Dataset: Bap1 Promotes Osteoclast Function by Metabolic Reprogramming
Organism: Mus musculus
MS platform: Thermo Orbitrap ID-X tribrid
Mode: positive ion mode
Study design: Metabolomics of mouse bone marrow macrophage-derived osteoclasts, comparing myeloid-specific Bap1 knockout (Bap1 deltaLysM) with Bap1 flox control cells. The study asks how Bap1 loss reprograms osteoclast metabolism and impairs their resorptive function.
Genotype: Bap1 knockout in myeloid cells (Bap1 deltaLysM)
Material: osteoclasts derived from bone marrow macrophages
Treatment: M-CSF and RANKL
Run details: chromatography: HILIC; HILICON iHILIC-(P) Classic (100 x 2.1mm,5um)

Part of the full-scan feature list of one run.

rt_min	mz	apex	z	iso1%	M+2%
2.66	153.091	1.1e4	-	-	-
2.66	300.202	1.0e4	-	-	-
2.66	438.235	9.1e3	-	-	-
2.66	290.196	6.8e3	-	-	-
2.69	466.176	1.6e4	-	-	-
2.69	87.092	1.3e4	-	-	-
2.69	88.076	1.3e4	-	-	-
2.69	125.082	1.2e4	-	-	-
2.69	105.070	1.2e4	-	-	-
2.69	199.180	1.0e4	-	-	-
2.69	209.103	9.2e3	-	-	-
2.69	177.127	9.0e3	-	-	-
2.69	332.186	7.9e3	-	-	-
2.69	254.140	7.5e3	-	-	-
2.69	360.238	7.4e3	-	-	-
2.69	416.215	7.1e3	-	-	-
2.69	450.307	5.3e3	-	-	-
2.72	126.066	5.7e4	-	-	-
2.72	174.112	1.7e4	-	-	-
2.72	121.966	1.5e4	-	-	-
2.72	120.056	1.3e4	-	-	-
2.72	99.075	1.0e4	-	-	-
2.72	244.154	9.0e3	-	-	-
2.72	348.202	9.0e3	-	-	-
2.72	180.138	7.8e3	-	-	-
2.72	138.055	7.4e3	-	-	-
2.75	314.092	4.5e4	-	-	-
2.75	85.076	4.1e4	-	-	-
2.75	366.152	3.3e4	-	-	-
2.75	306.191	1.1e4	-	-	-
2.75	123.067	1.1e4	-	-	-
2.75	146.118	1.1e4	-	-	-
2.75	307.033	1.0e4	-	-	-
2.75	768.554	9.7e3	-	-	-
2.75	406.243	9.3e3	-	-	-
2.75	162.076	7.3e3	-	-	-
2.75	253.093	6.6e3	-	-	-
2.78	294.155	1.3e4	-	-	-
2.78	362.217	1.2e4	-	-	-
2.78	733.557	8.4e3	-	-	-
2.78	706.538	6.9e3	-	-	-
2.78	496.340	6.9e3	-	-	-
2.78	186.124	6.1e3	-	-	-
2.81	106.053	3.3e4	-	-	-
2.81	234.077	2.6e4	-	-	-
2.81	366.249	1.7e4	-	-	-
2.81	166.072	1.6e4	-	-	-
2.81	101.060	1.3e4	-	-	-
2.81	420.172	1.3e4	-	-	-
2.81	460.269	1.3e4	-	-	-
2.81	378.249	1.1e4	-	-	-
2.81	170.092	8.0e3	-	-	-
2.81	153.102	7.9e3	-	-	-
2.81	431.214	6.8e3	-	-	-
2.81	308.207	5.9e3	-	-	-
2.81	285.181	5.9e3	-	-	-
2.84	98.072	1.1e5	-	-	-
2.84	394.353	1.1e4	-	-	-
2.84	208.108	1.1e4	-	-	-
2.84	431.384	9.1e3	-	-	-
2.84	137.071	8.5e3	-	-	-
2.84	203.081	6.8e3	-	-	-
2.84	482.405	5.2e3	-	-	-
2.88	158.118	4.3e4	-	-	-
2.88	412.254	8.8e3	-	-	-
2.88	119.060	6.7e3	-	-	-
2.88	150.077	6.1e3	-	-	-
2.88	194.104	4.8e3	-	-	-
2.91	139.050	1.3e5	1	8	-
2.91	151.087	2.5e4	-	-	-
2.91	142.086	1.7e4	-	-	-
2.91	376.233	9.8e3	-	-	-
2.91	98.060	8.9e3	-	-	-
2.94	269.197	1.4e5	1	15	-
2.94	144.982	5.8e4	-	-	-
2.94	154.123	4.3e4	-	-	-
2.94	297.181	1.4e4	-	-	-
2.94	253.191	1.3e4	-	-	-
2.94	136.112	1.2e4	-	-	-
2.94	208.127	1.2e4	-	-	-
2.94	276.144	1.1e4	-	-	-
2.94	410.275	1.0e4	-	-	-
2.94	255.159	9.4e3	-	-	-
2.94	274.165	8.7e3	-	-	-
2.94	96.081	7.7e3	-	-	-
2.97	91.029	1.3e5	-	-	-
2.97	276.181	1.2e4	-	-	-
2.97	207.113	1.1e4	-	-	-
2.97	92.039	9.8e3	-	-	-
2.97	202.109	9.2e3	-	-	-
2.97	193.122	7.7e3	-	-	-
2.97	294.191	7.1e3	-	-	-
3.00	139.050	1.2e5	1	9	-
3.00	173.128	1.2e4	-	-	-
3.00	244.263	1.1e4	-	-	-
3.00	152.057	1.1e4	-	-	-
3.00	191.104	1.0e4	-	-	-
3.00	226.082	9.3e3	-	-	-
3.00	108.056	8.8e3	-	-	-
3.00	213.149	7.5e3	-	-	-
3.00	313.176	7.3e3	-	-	-
3.00	237.123	5.8e3	-	-	-
3.00	246.243	5.3e3	-	-	-
3.03	212.074	1.2e4	-	-	-
3.03	344.228	7.1e3	-	-	-
3.03	148.097	6.9e3	-	-	-
3.03	313.983	5.6e3	-	-	-
3.03	133.076	5.0e3	-	-	-
3.06	186.222	1.1e4	-	-	-
3.06	206.154	8.9e3	-	-	-
3.06	188.128	8.6e3	-	-	-
3.06	155.082	7.1e3	-	-	-
3.06	178.086	6.4e3	-	-	-
3.06	271.154	6.2e3	-	-	-
3.06	312.326	5.2e3	-	-	-
3.09	138.091	1.5e5	-	-	-
3.09	166.086	1.3e5	-	-	-
3.09	171.113	1.3e5	-	-	-
3.09	272.197	2.1e4	-	-	-
3.09	184.072	1.6e4	-	-	-
3.09	149.082	1.1e4	-	-	-
3.09	139.112	8.5e3	-	-	-
3.09	283.175	8.4e3	-	-	-
3.09	353.110	6.4e3	-	-	-
3.09	69.045	5.7e3	-	-	-
3.12	114.066	1.6e5	-	-	-
3.12	115.087	8.6e4	-	-	-
3.12	164.057	6.3e4	-	-	-
3.12	121.040	1.6e4	-	-	-
3.12	291.999	1.1e4	-	-	-
3.12	128.082	1.0e4	-	-	-
3.12	296.233	9.3e3	-	-	-
3.12	183.102	8.9e3	-	-	-
3.12	126.077	8.7e3	-	-	-
3.12	298.115	8.4e3	-	-	-
3.12	210.087	7.5e3	-	-	-
3.12	217.118	5.6e3	-	-	-
3.12	99.092	5.5e3	-	-	-
3.15	70.065	9.4e3	-	-	-
3.15	332.207	8.0e3	-	-	-
3.15	113.107	7.6e3	-	-	-
3.15	338.217	7.6e3	-	-	-
3.15	260.149	5.4e3	-	-	-
3.18	91.029	1.2e5	-	-	-
3.18	659.337	7.8e3	-	-	-
3.18	227.128	7.3e3	-	-	-
3.18	193.143	5.5e3	-	-	-
3.18	234.206	5.4e3	-	-	-
3.18	288.180	5.2e3	-	-	-
3.21	362.327	4.4e4	-	-	-
3.21	286.310	1.9e4	-	-	-
3.21	197.117	9.6e3	-	-	-
3.21	196.108	9.5e3	-	-	-
3.21	136.087	9.5e3	-	-	-
3.21	809.589	9.2e3	-	-	-
3.21	195.088	8.8e3	-	-	-
3.21	129.077	8.5e3	-	-	-
3.21	215.128	8.4e3	-	-	-
3.21	190.097	7.1e3	-	-	-
3.21	210.112	5.9e3	-	-	-
3.24	239.175	7.4e4	1	15	-
3.24	144.102	7.2e4	-	-	-
3.24	242.284	3.0e4	-	-	-
3.24	189.069	2.5e4	-	-	-
3.24	195.138	9.1e3	-	-	-
3.24	383.218	8.8e3	-	-	-
3.24	138.128	8.6e3	-	-	-
3.24	93.034	6.5e3	-	-	-
3.24	126.074	6.4e3	-	-	-
3.27	149.060	2.0e4	-	-	-
3.27	93.070	1.2e4	-	-	-
3.27	92.032	8.7e3	-	-	-
3.27	115.070	8.3e3	-	-	-
3.30	76.076	6.4e4	-	-	-
3.30	282.191	2.6e4	-	-	-
3.30	144.081	2.6e4	-	-	-
3.30	102.046	2.3e4	-	-	-
3.30	119.073	1.9e4	-	-	-
3.30	202.109	1.1e4	-	-	-
3.30	420.259	9.6e3	-	-	-
3.30	134.081	6.4e3	-	-	-
3.30	157.086	6.1e3	-	-	-
3.30	316.200	5.7e3	-	-	-
3.33	284.295	4.0e4	1	22	-
3.33	167.083	1.2e4	-	-	-
3.33	121.077	7.5e3	-	-	-
3.33	228.159	6.2e3	-	-	-
3.36	91.054	5.2e4	-	-	-
3.36	242.158	3.5e4	-	-	-
3.36	89.071	3.3e4	-	-	-
3.36	131.049	2.2e4	-	-	-
3.36	106.086	2.1e4	-	-	-
3.36	166.091	1.6e4	-	-	-
3.36	239.139	1.5e4	-	-	-
3.36	169.086	1.3e4	-	-	-
3.36	231.124	1.2e4	-	-	-
3.36	210.050	1.2e4	-	-	-
3.36	211.133	9.7e3	-	-	-
3.36	109.065	7.9e3	-	-	-
3.36	165.102	6.8e3	-	-	-
3.36	198.185	6.7e3	-	-	-
3.36	184.133	6.6e3	-	-	-
3.39	228.098	5.0e4	-	-	-
3.39	401.287	3.4e4	-	-	-
3.39	198.149	3.3e4	-	-	-
3.39	237.087	2.5e4	-	-	-
3.39	388.394	2.2e4	-	-	-
3.39	120.084	1.3e4	-	-	-
3.39	129.066	1.1e4	-	-	-
3.39	107.049	1.1e4	-	-	-
3.39	295.190	1.1e4	-	-	-
3.39	169.097	9.5e3	-	-	-
3.39	186.124	9.1e3	-	-	-
3.39	200.128	8.3e3	-	-	-
3.39	284.233	6.9e3	-	-	-
3.39	125.060	4.8e3	-	-	-
3.42	326.378	6.5e4	1	31	-
3.42	139.095	1.3e4	-	-	-
3.42	461.254	1.0e4	-	-	-
3.42	521.256	9.3e3	-	-	-
3.42	98.073	9.1e3	-	-	-
3.42	609.340	7.8e3	-	-	-
3.42	100.039	7.8e3	-	-	-
3.42	121.078	7.0e3	-	-	-
3.42	296.186	6.8e3	-	-	-
3.42	76.039	6.6e3	-	-	-
3.42	255.159	6.5e3	-	-	-
3.42	154.086	6.4e3	-	-	-
3.42	122.098	6.0e3	-	-	-
3.45	282.279	3.2e4	-	-	-
3.45	227.139	1.3e4	-	-	-
3.45	213.113	1.2e4	-	-	-
3.45	199.181	9.8e3	-	-	-
3.45	193.133	6.2e3	-	-	-
3.45	300.129	5.8e3	-	-	-
3.45	212.237	5.8e3	-	-	-
3.48	340.394	1.2e5	1	19	-
3.48	127.073	4.0e4	-	-	-
3.48	130.086	2.2e4	-	-	-
3.48	136.112	6.4e3	-	-	-
3.51	102.128	8.2e4	-	-	-
3.51	109.101	1.2e4	-	-	-
3.51	116.037	1.1e4	-	-	-
3.55	298.347	6.2e4	1	30	-
3.55	873.075	1.4e4	-	-	-
3.55	603.067	1.3e4	-	-	-
3.55	722.016	1.1e4	-	-	-
3.58	173.128	1.4e4	-	-	-
3.58	88.064	6.0e3	-	-	-
3.61	368.352	3.4e4	-	-	-
3.61	505.776	1.9e4	-	-	-
3.61	98.060	8.5e3	-	-	-
3.64	118.089	1.5e5	-	-	-
3.64	119.083	7.1e4	-	-	-
3.64	118.091	5.8e4	-	-	-
3.64	118.094	2.4e4	-	-	-
3.64	118.092	2.0e4	-	-	-
3.64	158.154	1.4e4	-	-	-
3.64	340.040	1.3e4	-	-	-
3.64	288.005	1.3e4	-	-	-
3.64	495.239	9.6e3	-	-	-
3.67	173.478	7.0e4	-	-	-
3.67	270.316	4.5e4	-	-	-
3.67	342.337	4.2e4	-	-	-
3.67	102.055	1.5e4	-	-	-
3.67	708.073	1.4e4	-	-	-
3.67	656.069	1.3e4	-	-	-
3.67	307.033	1.1e4	-	-	-
3.70	118.092	3.3e4	-	-	-
3.70	245.150	3.2e4	-	-	-
3.70	718.022	2.5e4	-	-	-
3.70	400.379	2.4e4	-	-	-
3.70	875.070	1.8e4	-	-	-
3.70	874.073	1.5e4	-	-	-
3.73	74.096	1.3e5	-	-	-
3.73	262.165	9.0e4	-	-	-
3.73	118.076	1.3e4	-	-	-
3.76	137.050	4.1e4	-	-	-
3.76	118.095	2.1e4	-	-	-
3.76	716.025	2.0e4	-	-	-
3.76	140.082	9.9e3	-	-	-
3.79	291.070	1.5e5	-	-	-
3.79	138.043	9.5e4	-	-	-
3.79	537.169	6.6e4	-	-	-
3.79	110.035	4.8e4	-	-	-
3.79	144.102	3.2e4	-	-	-
3.79	205.120	3.2e4	-	-	-
3.79	690.358	2.0e4	-	-	-
3.79	324.059	1.8e4	-	-	-
3.79	149.082	1.3e4	-	-	-
3.81	173.479	1.3e5	-	-	-
3.81	137.049	1.2e5	-	-	-
3.81	85.028	1.0e5	-	-	-
3.81	305.299	7.7e4	-	-	-
3.81	119.035	4.6e4	-	-	-
3.81	373.061	3.6e4	-	-	-
3.81	346.310	3.3e4	-	-	-
3.81	307.044	3.2e4	-	-	-
3.81	145.049	3.1e4	-	-	-
3.81	658.067	3.1e4	-	-	-
3.81	723.052	2.5e4	-	-	-
3.81	76.074	2.5e4	-	-	-
3.81	76.075	2.3e4	-	-	-
3.81	345.002	2.2e4	-	-	-
3.81	372.347	1.9e4	-	-	-
3.81	720.019	1.8e4	-	-	-
3.81	813.396	1.6e4	-	-	-
3.81	111.067	1.6e4	-	-	-
3.81	557.053	1.5e4	-	-	-
3.81	171.149	1.5e4	-	-	-
3.81	116.037	1.3e4	-	-	-
3.81	327.141	1.2e4	-	-	-
3.81	452.045	1.2e4	-	-	-
3.81	133.099	1.0e4	-	-	-
3.84	204.117	7.1e4	-	-	-
3.84	204.130	5.8e4	-	-	-
3.84	304.289	5.1e4	-	-	-
3.84	304.313	4.5e4	-	-	-
3.84	430.389	4.2e4	-	-	-
3.84	200.139	3.6e4	-	-	-
3.84	376.357	2.7e4	-	-	-
3.84	343.006	2.1e4	-	-	-
3.84	338.342	1.8e4	-	-	-
3.84	204.137	1.6e4	-	-	-
3.84	114.091	1.4e4	-	-	-
3.84	179.107	8.5e3	-	-	-
3.87	242.161	2.4e4	-	-	-
3.87	656.070	1.6e4	-	-	-
3.87	164.092	1.6e4	-	-	-
3.87	285.217	1.6e4	-	-	-
3.87	86.060	1.6e4	-	-	-
3.87	290.284	1.6e4	-	-	-
3.90	256.300	6.1e4	-	-	-
3.90	506.150	3.3e4	-	-	-
3.93	212.128	8.3e3	-	-	-
3.96	318.279	2.4e4	-	-	-
3.96	175.054	1.5e4	-	-	-
3.96	137.071	9.1e3	-	-	-
3.96	786.600	9.0e3	-	-	-
3.96	126.076	5.9e3	-	-	-
3.99	276.268	4.2e4	-	-	-
3.99	402.358	3.5e4	1	29	-
3.99	290.002	1.7e4	-	-	-
3.99	123.092	1.3e4	-	-	-
3.99	394.048	1.3e4	-	-	-
3.99	138.066	8.9e3	-	-	-
3.99	242.284	8.5e3	-	-	-
3.99	78.785	7.0e3	-	-	-
4.02	162.076	1.0e5	-	-	-
4.02	152.057	9.7e4	-	-	-
4.02	548.185	2.0e4	-	-	-
4.02	121.040	1.9e4	-	-	-
4.02	462.190	1.3e4	-	-	-
4.02	322.176	1.3e4	-	-	-
4.02	291.999	9.3e3	-	-	-
4.02	210.196	8.2e3	-	-	-
4.02	79.674	7.9e3	-	-	-
4.02	115.075	7.8e3	-	-	-
4.02	157.061	7.8e3	-	-	-
4.02	180.102	7.0e3	-	-	-
4.02	192.088	6.1e3	-	-	-
4.05	348.326	3.1e4	1	30	-
4.05	597.157	2.9e4	-	-	-
4.05	69.070	2.1e4	-	-	-
4.05	782.569	1.9e4	1	50	-
4.05	209.092	1.5e4	-	-	-
4.05	808.585	1.4e4	-	-	-
4.05	713.566	1.0e4	-	-	-
4.05	187.108	9.3e3	-	-	-
4.08	138.055	1.5e5	-	-	-
4.08	74.096	1.4e5	-	-	-
4.08	102.128	1.0e5	-	-	-
4.08	222.097	8.8e4	1	9	-
4.08	224.113	5.4e4	-	-	-
4.08	88.076	2.8e4	-	-	-
4.08	168.066	2.4e4	-	-	-
4.08	206.102	2.2e4	-	-	-
4.08	505.048	1.2e4	-	-	-
4.08	114.055	9.1e3	-	-	-
4.08	70.065	6.5e3	-	-	-
4.08	819.073	6.4e3	-	-	-
4.11	228.269	5.8e4	-	-	-
4.11	186.076	5.7e4	-	-	-
4.11	181.064	3.2e4	-	-	-
4.11	96.044	2.8e4	-	-	-
4.11	144.066	2.7e4	-	-	-
4.11	244.079	2.7e4	-	-	-
4.11	238.093	2.2e4	-	-	-
4.11	326.071	1.4e4	-	-	-
4.11	140.054	1.1e4	-	-	-
4.11	231.124	8.4e3	-	-	-
4.11	441.234	7.3e3	-	-	-
4.11	227.127	6.4e3	-	-	-
4.11	502.052	5.9e3	-	-	-
4.15	255.109	1.6e4	-	-	-
4.15	319.304	1.0e4	-	-	-
4.15	362.326	8.9e3	-	-	-
4.15	123.066	7.5e3	-	-	-
4.15	285.192	6.3e3	-	-	-
4.18	138.092	1.1e5	-	-	-
